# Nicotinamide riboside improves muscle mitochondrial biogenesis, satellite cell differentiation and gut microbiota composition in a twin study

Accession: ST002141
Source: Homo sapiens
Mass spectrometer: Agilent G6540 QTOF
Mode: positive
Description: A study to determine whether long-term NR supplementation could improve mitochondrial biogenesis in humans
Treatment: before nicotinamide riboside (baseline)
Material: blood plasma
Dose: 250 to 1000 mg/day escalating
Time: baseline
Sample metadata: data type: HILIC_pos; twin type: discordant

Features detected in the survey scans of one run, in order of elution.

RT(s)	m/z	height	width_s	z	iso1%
456	110.008	1.9e3	5	-	-
456	364.341	6.8e2	26	-	-
456	223.990	6.2e2	5	-	-
456	584.474	5.1e2	7	-	-
457	350.015	1.2e3	4	-	-
457	239.016	9.5e2	5	-	-
457	197.989	8.9e2	2	-	-
457	266.222	4.5e2	12	-	-
458	377.324	6.1e2	6	-	-
458	312.326	4.0e2	9	-	-
458	195.186	5.9e2	7	-	-
458	199.129	5.8e2	6	-	-
458	336.320	5.6e2	15	-	-
458	262.253	4.8e2	8	-	-
459	193.142	8.0e2	15	-	-
459	123.055	5.6e2	13	-	-
460	122.054	1.3e3	6	-	-
460	658.510	4.9e2	16	-	-
461	370.999	1.6e3	4	-	-
461	109.076	1.1e3	19	-	-
461	394.163	7.4e2	7	-	-
461	483.405	6.7e2	8	-	-
461	697.026	6.3e2	2	-	-
461	353.011	5.5e2	3	-	-
462	322.286	5.0e2	7	-	-
462	316.322	4.9e2	8	-	-
462	229.199	4.4e2	7	-	-
462	469.395	4.1e2	10	-	-
462	239.083	3.9e2	15	-	-
462	565.563	3.7e2	9	-	-
463	384.405	4.3e2	5	-	-
464	526.431	1.4e3	80	-	-
464	239.148	5.0e2	26	-	-
464	272.232	5.0e2	9	-	-
464	664.457	9.3e2	10	-	-
464	212.143	6.8e2	10	-	-
465	537.533	9.4e2	12	-	-
465	243.287	4.4e2	17	-	-
465	347.016	4.3e2	6	-	-
466	483.412	6.8e2	9	-	-
